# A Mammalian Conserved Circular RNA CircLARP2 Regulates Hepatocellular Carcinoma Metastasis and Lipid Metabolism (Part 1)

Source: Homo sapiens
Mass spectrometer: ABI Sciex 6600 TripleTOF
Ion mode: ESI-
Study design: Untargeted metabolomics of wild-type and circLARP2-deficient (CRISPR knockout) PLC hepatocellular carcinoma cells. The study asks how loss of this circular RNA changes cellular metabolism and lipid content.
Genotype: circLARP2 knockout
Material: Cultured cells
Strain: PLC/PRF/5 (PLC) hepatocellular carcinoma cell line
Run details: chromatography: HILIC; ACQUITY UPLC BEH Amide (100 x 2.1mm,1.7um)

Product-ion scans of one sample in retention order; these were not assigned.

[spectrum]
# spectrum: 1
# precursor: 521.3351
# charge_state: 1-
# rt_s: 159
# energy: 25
|Ion m/z|I|
|:-:|:-:|
|101.024|93|
|112.985|580|
|216.097|109|
|248.961|178|
|307.275|123|
|351.267|999|
|385.255|894|
|391.445|88|
|407.236|646|
|453.243|702|

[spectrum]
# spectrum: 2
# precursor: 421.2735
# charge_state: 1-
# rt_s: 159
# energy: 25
|Ion m/z|I|
|:-:|:-:|
|92.908|93|
|110.984|144|
|148.957|527|
|167.012|247|
|174.956|252|
|215.894|165|
|216.945|963|
|284.933|531|
|421.276|999|

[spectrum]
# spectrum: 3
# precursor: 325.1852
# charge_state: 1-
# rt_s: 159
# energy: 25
|Ion m/z|I|
|:-:|:-:|
|81.989|43|
|94.907|41|
|96.994|37|
|121.109|43|
|126.904|56|
|146.962|45|
|174.956|123|
|189.009|211|
|279.860|56|
|325.185|999|

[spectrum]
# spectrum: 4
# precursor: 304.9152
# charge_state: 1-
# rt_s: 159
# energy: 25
|Ion m/z|I|
|:-:|:-:|
|146.961|158|
|174.956|999|
|304.915|35|

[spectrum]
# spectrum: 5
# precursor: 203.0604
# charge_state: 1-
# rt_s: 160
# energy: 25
|Ion m/z|I|
|:-:|:-:|
|114.938|92|
|118.966|84|
|156.999|70|
|158.998|56|
|161.013|999|
|175.065|30|
|201.046|34|
|203.060|229|

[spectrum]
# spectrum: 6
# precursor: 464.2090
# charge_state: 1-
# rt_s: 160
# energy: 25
|Ion m/z|I|
|:-:|:-:|
|85.053|344|
|132.867|383|
|174.955|605|
|191.946|982|
|266.177|311|
|327.973|319|
|328.234|419|
|396.220|999|

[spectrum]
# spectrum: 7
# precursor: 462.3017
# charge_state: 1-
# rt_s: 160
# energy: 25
|Ion m/z|I|
|:-:|:-:|
|174.956|422|
|190.928|165|
|196.038|280|
|215.945|220|
|231.249|135|
|242.944|293|
|462.300|999|

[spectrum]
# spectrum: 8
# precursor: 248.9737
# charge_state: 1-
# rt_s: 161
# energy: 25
|Ion m/z|I|
|:-:|:-:|
|112.985|999|
|136.909|22|
|154.973|28|
|180.912|164|
|180.924|84|
|180.973|28|
|248.974|873|

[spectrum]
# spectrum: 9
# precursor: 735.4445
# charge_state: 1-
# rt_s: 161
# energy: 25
|Ion m/z|I|
|:-:|:-:|
|112.985|83|
|114.038|191|
|158.028|166|
|174.056|125|
|211.126|79|
|214.158|133|
|255.115|435|
|519.392|119|
|539.424|509|
|657.466|999|

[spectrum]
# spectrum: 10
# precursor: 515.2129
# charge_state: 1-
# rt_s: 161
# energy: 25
|Ion m/z|I|
|:-:|:-:|
|174.956|999|
|214.914|102|
|242.944|648|
|310.873|107|
|310.934|44|
|378.860|58|
|423.219|595|
|435.221|52|
|469.208|536|
|515.214|132|

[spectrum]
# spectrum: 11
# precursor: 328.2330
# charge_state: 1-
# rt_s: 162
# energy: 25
|Ion m/z|I|
|:-:|:-:|
|90.933|208|
|146.923|164|
|174.956|785|
|191.947|999|
|192.930|127|
|197.061|320|
|241.050|224|
|244.729|115|
|282.857|150|
|285.042|144|

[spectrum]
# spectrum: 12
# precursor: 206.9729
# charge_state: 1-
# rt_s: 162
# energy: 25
|Ion m/z|I|
|:-:|:-:|
|118.992|140|
|162.983|999|
|206.973|500|

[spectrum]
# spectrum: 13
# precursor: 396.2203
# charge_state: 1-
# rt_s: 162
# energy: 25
|Ion m/z|I|
|:-:|:-:|
|100.967|999|
|174.956|625|
|190.927|182|
|191.946|926|
|192.930|212|
|212.898|206|
|328.234|885|
|328.884|166|
|388.920|163|
|396.222|737|

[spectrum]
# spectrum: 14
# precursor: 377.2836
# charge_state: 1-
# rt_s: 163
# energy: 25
|Ion m/z|I|
|:-:|:-:|
|104.953|51|
|111.056|124|
|174.956|75|
|276.271|93|
|280.183|40|
|305.297|87|
|333.293|999|
|333.338|56|
|334.053|41|
|377.283|568|

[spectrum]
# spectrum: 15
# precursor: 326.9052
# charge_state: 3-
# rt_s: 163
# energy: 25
|Ion m/z|I|
|:-:|:-:|
|102.948|79|
|112.985|68|
|146.900|64|
|146.938|963|
|174.956|999|
|190.928|963|
|214.879|115|
|242.944|71|
|283.244|271|
|308.893|88|

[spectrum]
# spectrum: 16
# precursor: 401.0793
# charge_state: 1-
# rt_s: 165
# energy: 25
|Ion m/z|I|
|:-:|:-:|
|112.985|756|
|174.956|131|
|180.973|147|
|248.902|148|
|264.938|244|
|313.100|343|
|331.110|999|
|333.003|111|
|357.089|813|
|373.193|114|

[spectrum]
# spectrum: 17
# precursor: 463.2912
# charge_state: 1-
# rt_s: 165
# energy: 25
|Ion m/z|I|
|:-:|:-:|
|96.959|135|
|112.985|60|
|174.956|228|
|190.928|68|
|242.944|108|
|258.927|62|
|327.235|66|
|368.995|43|
|395.223|45|
|463.290|999|

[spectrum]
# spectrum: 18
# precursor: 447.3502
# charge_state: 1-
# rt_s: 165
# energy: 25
|Ion m/z|I|
|:-:|:-:|
|146.961|35|
|174.956|999|
|175.959|32|
|242.944|319|
|265.163|29|
|265.192|36|

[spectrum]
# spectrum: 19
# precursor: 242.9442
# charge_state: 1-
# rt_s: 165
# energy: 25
|Ion m/z|I|
|:-:|:-:|
|146.961|259|
|174.956|999|

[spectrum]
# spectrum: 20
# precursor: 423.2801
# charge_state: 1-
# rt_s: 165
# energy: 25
|Ion m/z|I|
|:-:|:-:|
|96.959|24|
|100.967|14|
|174.956|15|
|218.982|57|
|269.989|10|
|286.969|11|
|308.894|16|
|382.327|10|
|423.281|999|

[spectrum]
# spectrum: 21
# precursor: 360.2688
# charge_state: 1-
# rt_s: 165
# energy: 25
|Ion m/z|I|
|:-:|:-:|
|148.872|414|
|157.012|856|
|170.114|457|
|213.888|457|
|216.782|604|
|224.939|999|
|310.924|476|

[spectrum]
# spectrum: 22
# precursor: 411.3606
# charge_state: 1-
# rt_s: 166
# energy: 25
|Ion m/z|I|
|:-:|:-:|
|111.056|62|
|206.973|36|
|274.904|37|
|276.271|47|
|333.292|739|
|365.281|218|
|377.282|999|
|411.360|303|

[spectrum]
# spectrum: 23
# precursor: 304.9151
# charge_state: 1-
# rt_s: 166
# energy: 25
|Ion m/z|I|
|:-:|:-:|
|146.961|171|
|174.956|999|
|304.915|41|

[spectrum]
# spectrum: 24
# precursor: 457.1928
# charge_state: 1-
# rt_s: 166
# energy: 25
|Ion m/z|I|
|:-:|:-:|
|103.938|19|
|118.966|39|
|146.961|26|
|160.976|122|
|174.956|236|
|252.916|18|
|304.914|37|
|320.888|23|
|377.280|21|
|457.193|999|

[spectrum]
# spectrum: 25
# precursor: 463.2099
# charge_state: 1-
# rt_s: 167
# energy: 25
|Ion m/z|I|
|:-:|:-:|
|96.959|364|
|112.984|321|
|146.937|86|
|174.956|999|
|190.928|259|
|242.943|282|
|258.926|124|
|327.233|224|
|395.221|301|
|463.211|498|

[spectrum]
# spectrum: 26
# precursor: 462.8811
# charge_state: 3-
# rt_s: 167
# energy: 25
|Ion m/z|I|
|:-:|:-:|
|112.985|532|
|174.956|999|
|190.927|598|
|213.985|492|
|242.944|967|
|258.918|185|
|326.910|213|
|327.235|291|
|395.224|678|
|418.976|211|

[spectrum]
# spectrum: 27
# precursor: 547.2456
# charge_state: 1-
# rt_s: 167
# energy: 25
|Ion m/z|I|
|:-:|:-:|
|112.985|491|
|274.905|999|
|301.902|508|
|342.894|835|
|377.284|900|
|410.879|467|
|411.271|713|
|433.253|503|
|479.258|589|
|547.243|307|

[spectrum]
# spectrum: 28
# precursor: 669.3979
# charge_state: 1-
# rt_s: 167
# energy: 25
|Ion m/z|I|
|:-:|:-:|
|146.082|182|
|208.142|85|
|217.119|136|
|217.938|99|
|277.123|999|
|468.298|85|
|632.322|95|
|669.396|361|

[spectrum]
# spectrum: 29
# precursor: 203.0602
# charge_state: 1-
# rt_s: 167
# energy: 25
|Ion m/z|I|
|:-:|:-:|
|114.938|72|
|115.920|21|
|118.966|82|
|156.999|58|
|158.998|45|
|161.013|999|
|175.065|22|
|184.950|26|
|201.045|30|
|203.060|241|

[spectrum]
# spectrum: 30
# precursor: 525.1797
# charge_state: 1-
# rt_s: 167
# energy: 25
|Ion m/z|I|
|:-:|:-:|
|112.985|67|
|146.960|112|
|159.079|57|
|174.956|665|
|252.917|63|
|295.677|53|
|304.915|281|
|457.192|999|

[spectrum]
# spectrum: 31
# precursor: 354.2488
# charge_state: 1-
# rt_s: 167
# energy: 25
|Ion m/z|I|
|:-:|:-:|
|218.983|999|
|219.232|233|
|257.915|224|
|301.944|317|

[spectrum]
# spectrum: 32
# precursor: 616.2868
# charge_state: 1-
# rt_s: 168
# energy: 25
|Ion m/z|I|
|:-:|:-:|
|112.985|122|
|196.038|85|
|267.270|63|
|283.265|666|
|301.945|71|
|304.915|61|
|305.122|62|
|480.312|999|
|548.293|246|
|577.250|62|

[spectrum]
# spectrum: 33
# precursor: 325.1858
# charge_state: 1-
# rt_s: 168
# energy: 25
|Ion m/z|I|
|:-:|:-:|
|108.923|34|
|144.903|39|
|144.943|34|
|146.961|46|
|174.956|110|
|178.948|29|
|188.949|49|
|189.008|211|
|279.858|42|
|325.185|999|

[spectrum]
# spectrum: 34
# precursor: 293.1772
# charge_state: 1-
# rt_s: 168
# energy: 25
|Ion m/z|I|
|:-:|:-:|
|89.024|453|
|157.012|364|
|174.956|201|
|178.949|104|
|220.148|167|
|221.156|734|
|224.939|197|
|236.106|999|
|250.920|110|
|293.180|547|

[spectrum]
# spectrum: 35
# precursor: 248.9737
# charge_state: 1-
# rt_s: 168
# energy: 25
|Ion m/z|I|
|:-:|:-:|
|112.985|999|
|180.912|145|
|180.923|96|
|180.973|31|
|248.974|774|

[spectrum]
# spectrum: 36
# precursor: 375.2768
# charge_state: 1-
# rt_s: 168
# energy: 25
|Ion m/z|I|
|:-:|:-:|
|102.956|999|
|112.985|220|
|137.145|122|
|174.956|240|
|291.092|401|
|359.155|409|

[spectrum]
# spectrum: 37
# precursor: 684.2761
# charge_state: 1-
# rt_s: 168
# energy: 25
|Ion m/z|I|
|:-:|:-:|
|80.044|70|
|112.985|323|
|174.956|80|
|196.039|107|
|283.265|545|
|295.677|71|
|301.904|110|
|326.927|72|
|480.313|999|
|548.292|263|

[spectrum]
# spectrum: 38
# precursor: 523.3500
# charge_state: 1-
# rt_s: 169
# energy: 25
|Ion m/z|I|
|:-:|:-:|
|104.242|254|
|156.883|263|
|187.406|301|
|213.719|999|
|224.966|246|
|301.908|461|

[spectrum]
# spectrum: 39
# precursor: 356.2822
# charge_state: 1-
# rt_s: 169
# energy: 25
|Ion m/z|I|
|:-:|:-:|
|112.985|444|
|158.977|266|
|174.956|999|
|213.791|346|
|248.903|273|
|288.938|405|

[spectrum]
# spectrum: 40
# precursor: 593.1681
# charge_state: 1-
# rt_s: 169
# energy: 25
|Ion m/z|I|
|:-:|:-:|
|174.956|872|
|217.930|105|
|217.953|102|
|304.916|255|
|356.150|94|
|439.799|125|
|457.193|999|

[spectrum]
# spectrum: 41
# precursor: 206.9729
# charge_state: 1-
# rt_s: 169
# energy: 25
|Ion m/z|I|
|:-:|:-:|
|118.992|132|
|162.983|999|
|206.973|504|

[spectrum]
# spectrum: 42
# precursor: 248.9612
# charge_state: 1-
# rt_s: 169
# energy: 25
|Ion m/z|I|
|:-:|:-:|
|112.985|999|
|180.912|167|
|180.924|82|
|180.972|32|

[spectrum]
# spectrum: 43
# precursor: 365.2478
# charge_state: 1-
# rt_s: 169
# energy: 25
|Ion m/z|I|
|:-:|:-:|
|89.061|356|
|99.136|447|
|160.976|999|
|174.957|979|
|235.928|588|
|296.888|447|
|320.785|390|

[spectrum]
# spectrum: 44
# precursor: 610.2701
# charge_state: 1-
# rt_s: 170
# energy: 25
|Ion m/z|I|
|:-:|:-:|
|125.127|81|
|164.927|122|
|196.037|142|
|279.992|115|
|298.002|391|
|310.722|76|
|434.508|88|
|564.265|999|

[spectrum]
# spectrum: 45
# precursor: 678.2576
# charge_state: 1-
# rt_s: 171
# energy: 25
|Ion m/z|I|
|:-:|:-:|
|112.985|180|
|174.956|271|
|214.019|134|
|214.041|277|
|283.265|129|
|298.002|184|
|301.906|113|
|325.997|313|
|413.224|264|
|564.265|999|

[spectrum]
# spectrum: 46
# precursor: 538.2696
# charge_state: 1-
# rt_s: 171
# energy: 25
|Ion m/z|I|
|:-:|:-:|
|129.974|93|
|150.908|90|
|174.956|187|
|283.265|999|
|480.313|751|
|538.270|370|

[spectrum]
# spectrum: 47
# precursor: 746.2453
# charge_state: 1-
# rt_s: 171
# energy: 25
|Ion m/z|I|
|:-:|:-:|
|214.784|459|
|214.804|315|
|232.879|251|
|236.949|324|
|304.937|615|
|325.995|316|
|372.925|490|
|564.266|999|
|632.255|425|
|678.254|266|

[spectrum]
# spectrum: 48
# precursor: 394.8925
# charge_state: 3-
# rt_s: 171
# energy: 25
|Ion m/z|I|
|:-:|:-:|
|112.985|66|
|146.938|257|
|174.956|740|
|190.928|999|
|214.576|91|
|214.595|86|
|242.945|242|
|258.921|77|
|283.245|160|
|327.235|378|

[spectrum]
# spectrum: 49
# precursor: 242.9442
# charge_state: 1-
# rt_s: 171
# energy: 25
|Ion m/z|I|
|:-:|:-:|
|146.961|259|
|174.956|999|

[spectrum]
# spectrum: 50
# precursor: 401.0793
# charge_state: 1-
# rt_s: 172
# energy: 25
|Ion m/z|I|
|:-:|:-:|
|112.985|929|
|174.955|171|
|180.973|142|
|248.907|231|
|248.960|133|
|264.874|126|
|264.939|172|
|313.102|458|
|331.110|999|
|357.089|806|

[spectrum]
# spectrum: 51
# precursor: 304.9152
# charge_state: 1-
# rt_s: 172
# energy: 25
|Ion m/z|I|
|:-:|:-:|
|146.961|168|
|174.956|999|
|304.915|32|

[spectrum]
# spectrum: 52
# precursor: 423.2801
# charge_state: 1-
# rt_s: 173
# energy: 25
|Ion m/z|I|
|:-:|:-:|
|96.959|20|
|174.957|39|
|218.983|112|
|308.891|41|
|326.900|23|
|423.280|999|

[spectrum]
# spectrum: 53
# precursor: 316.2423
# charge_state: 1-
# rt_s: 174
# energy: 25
|Ion m/z|I|
|:-:|:-:|
|112.985|999|
|180.912|58|
|180.925|20|
|180.972|77|
|248.010|22|
|248.904|211|
|248.959|23|

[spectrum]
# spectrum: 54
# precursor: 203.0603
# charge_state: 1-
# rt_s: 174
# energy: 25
|Ion m/z|I|
|:-:|:-:|
|114.938|88|
|118.966|85|
|156.999|57|
|158.998|43|
|161.013|999|
|201.045|30|
|203.060|239|

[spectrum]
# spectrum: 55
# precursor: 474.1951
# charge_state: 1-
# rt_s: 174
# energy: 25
|Ion m/z|I|
|:-:|:-:|
|103.919|91|
|146.974|129|
|157.193|56|
|190.965|999|
|213.885|121|
|213.907|108|
|313.184|230|
|357.175|525|
|401.165|477|
|474.194|164|

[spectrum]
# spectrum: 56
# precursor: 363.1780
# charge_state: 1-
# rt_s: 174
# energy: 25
|Ion m/z|I|
|:-:|:-:|
|112.985|214|
|158.978|999|
|164.927|81|
|174.955|112|
|226.967|292|
|227.203|183|
|248.911|95|
|294.893|95|
|295.190|294|
|363.180|415|

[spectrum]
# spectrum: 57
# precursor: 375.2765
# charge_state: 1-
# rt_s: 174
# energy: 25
|Ion m/z|I|
|:-:|:-:|
|102.956|512|
|112.985|202|
|160.155|128|
|174.956|275|
|176.960|211|
|219.851|113|
|287.121|142|
|291.092|999|
|352.814|122|
|359.154|925|

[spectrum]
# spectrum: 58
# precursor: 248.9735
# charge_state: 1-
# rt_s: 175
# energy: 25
|Ion m/z|I|
|:-:|:-:|
|112.985|999|
|180.912|158|
|180.923|82|
|180.973|25|
|248.974|391|

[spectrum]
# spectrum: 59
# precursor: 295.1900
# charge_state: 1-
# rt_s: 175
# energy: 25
|Ion m/z|I|
|:-:|:-:|
|130.983|86|
|158.978|967|
|164.927|208|
|174.956|60|
|180.922|100|
|226.967|59|
|227.202|999|
|248.910|116|
|266.904|54|
|295.190|389|

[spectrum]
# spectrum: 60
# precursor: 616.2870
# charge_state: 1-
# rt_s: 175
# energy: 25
|Ion m/z|I|
|:-:|:-:|
|112.985|120|
|174.956|85|
|196.039|108|
|215.954|64|
|215.973|44|
|218.140|48|
|283.265|562|
|304.917|47|
|480.312|999|
|548.291|145|
